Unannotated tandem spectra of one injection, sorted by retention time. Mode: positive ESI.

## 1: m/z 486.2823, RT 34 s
ABUNDANT, 20-100%	486.284
LESS ABUNDANT, 5-20%	100.113 387.182
LOW ABUNDANCE, 0-5%	83.085 55.058

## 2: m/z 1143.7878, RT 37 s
ABUNDANT, 20-100%	393.285 768.537 376.259 751.510
LESS ABUNDANT, 5-20%	1143.791

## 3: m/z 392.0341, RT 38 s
ABUNDANT, 20-100%	374.244 375.246
LESS ABUNDANT, 5-20%	376.258
LOW ABUNDANCE, 0-5%	271.940

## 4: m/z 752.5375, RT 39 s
ABUNDANT, 20-100%	376.260 377.261
LESS ABUNDANT, 5-20%	438.198 437.199
LOW ABUNDANCE, 0-5%	437.181

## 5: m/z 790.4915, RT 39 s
ABUNDANT, 20-100%	415.217 414.214

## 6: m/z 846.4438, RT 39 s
ABUNDANT, 20-100%	415.210 432.236 846.443
LESS ABUNDANT, 5-20%	119.085 281.137

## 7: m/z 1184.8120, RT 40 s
ABUNDANT, 20-100%	434.311 809.561
LESS ABUNDANT, 5-20%	1184.813

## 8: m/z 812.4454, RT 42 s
ABUNDANT, 20-100%	398.241 420.285 437.312 376.259 812.447
LESS ABUNDANT, 5-20%	393.288 336.228 795.534

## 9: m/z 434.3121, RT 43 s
ABUNDANT, 20-100%	434.312 417.217
LESS ABUNDANT, 5-20%	59.063 374.243 119.086
LOW ABUNDANCE, 0-5%	120.090 135.079 376.258 136.084 283.142 137.085 121.092

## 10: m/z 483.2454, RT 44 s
ABUNDANT, 20-100%	483.245 415.208 69.047 119.084
LOW ABUNDANCE, 0-5%	195.038

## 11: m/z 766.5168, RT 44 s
ABUNDANT, 20-100%	376.260 393.284 766.514
LESS ABUNDANT, 5-20%	374.244 749.483 454.164 453.162

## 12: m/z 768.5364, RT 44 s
ABUNDANT, 20-100%	376.259 393.286
LESS ABUNDANT, 5-20%	454.169 751.511 453.168

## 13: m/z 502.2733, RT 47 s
ABUNDANT, 20-100%	502.271 88.077
LESS ABUNDANT, 5-20%	441.965 119.088 89.062
LOW ABUNDANCE, 0-5%	59.062 467.340

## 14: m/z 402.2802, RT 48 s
ABUNDANT, 20-100%	318.214 367.285 384.270
LESS ABUNDANT, 5-20%	329.141 244.146 384.262 151.098 230.253 328.198

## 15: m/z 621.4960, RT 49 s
ABUNDANT, 20-100%	230.247 621.488
LOW ABUNDANCE, 0-5%	392.249

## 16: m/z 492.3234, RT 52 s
ABUNDANT, 20-100%	475.297 363.171 419.238 478.315 307.112 251.046
LESS ABUNDANT, 5-20%	448.255 434.259 393.261 375.241 59.064 419.270 448.274
LOW ABUNDANCE, 0-5%	363.207

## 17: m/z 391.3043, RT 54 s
ABUNDANT, 20-100%	374.244 149.023 373.233 59.063
LESS ABUNDANT, 5-20%	318.242 167.034 123.117 330.946 306.180 317.172 207.107 356.246
LOW ABUNDANCE, 0-5%	196.041 349.045

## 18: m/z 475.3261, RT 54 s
ABUNDANT, 20-100%	475.328
LESS ABUNDANT, 5-20%	376.257 402.243 307.111 59.064 354.908 319.173 336.200
LOW ABUNDANCE, 0-5%	123.121 266.871 256.963 402.258 119.089 181.097

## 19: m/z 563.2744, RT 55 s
ABUNDANT, 20-100%	563.271
LESS ABUNDANT, 5-20%	59.063
LOW ABUNDANCE, 0-5%	466.403 459.174 461.180 195.035 352.838 460.920 188.884 521.091 415.047

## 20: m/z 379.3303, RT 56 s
ABUNDANT, 20-100%	379.332
LESS ABUNDANT, 5-20%	306.245 362.280 214.955 292.201 123.117 256.970
LOW ABUNDANCE, 0-5%	278.252 362.302 240.195 149.024 258.967 275.017 232.962

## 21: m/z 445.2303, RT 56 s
ABUNDANT, 20-100%	445.229 59.063
LESS ABUNDANT, 5-20%	428.300 428.281 195.039 340.998 333.100 202.963
LOW ABUNDANCE, 0-5%	254.946 296.874 218.947

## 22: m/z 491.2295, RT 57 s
ABUNDANT, 20-100%	491.231 59.064
LESS ABUNDANT, 5-20%	59.075
LOW ABUNDANCE, 0-5%	473.177 144.927 368.867 283.091

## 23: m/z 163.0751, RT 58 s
ABUNDANT, 20-100%	105.034 163.077 77.040
LESS ABUNDANT, 5-20%	51.030 51.025

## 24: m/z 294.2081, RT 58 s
ABUNDANT, 20-100%	221.118 161.096 203.107 277.181 294.204
LESS ABUNDANT, 5-20%	157.049 179.106 175.111 165.057 277.223 238.151 57.072 195.037 277.130

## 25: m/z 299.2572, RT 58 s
ABUNDANT, 20-100%	186.999 281.248 130.938 239.003 217.017
LESS ABUNDANT, 5-20%	59.063 153.016 180.981 281.048 264.203 263.239 243.077 178.980 136.930

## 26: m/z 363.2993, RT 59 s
ABUNDANT, 20-100%	363.298 290.211
LOW ABUNDANCE, 0-5%	164.078 165.084 163.078 301.298 123.118 272.201 160.073 346.282 147.123 258.941 259.032 198.975

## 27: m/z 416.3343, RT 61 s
ABUNDANT, 20-100%	416.339 399.248 319.282
LESS ABUNDANT, 5-20%	85.030 399.189 318.213 119.085 398.285 151.095 339.249 343.123 287.064 279.112
LOW ABUNDANCE, 0-5%	199.075

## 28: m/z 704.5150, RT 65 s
ABUNDANT, 20-100%	704.507
LESS ABUNDANT, 5-20%	687.462 141.166

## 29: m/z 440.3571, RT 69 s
ABUNDANT, 20-100%	440.353 423.330
LESS ABUNDANT, 5-20%	133.086 89.061 283.174 229.213 198.999
LOW ABUNDANCE, 0-5%	273.254 177.118

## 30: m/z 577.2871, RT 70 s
ABUNDANT, 20-100%	577.289
LESS ABUNDANT, 5-20%	560.390 59.063 456.935
LOW ABUNDANCE, 0-5%	277.218 447.246 177.128 560.365 217.018

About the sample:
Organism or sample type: Mus musculus
Sample: material: Retina; health: diabetic; method: positive ion mode; genotype: db/db diabetic
Title: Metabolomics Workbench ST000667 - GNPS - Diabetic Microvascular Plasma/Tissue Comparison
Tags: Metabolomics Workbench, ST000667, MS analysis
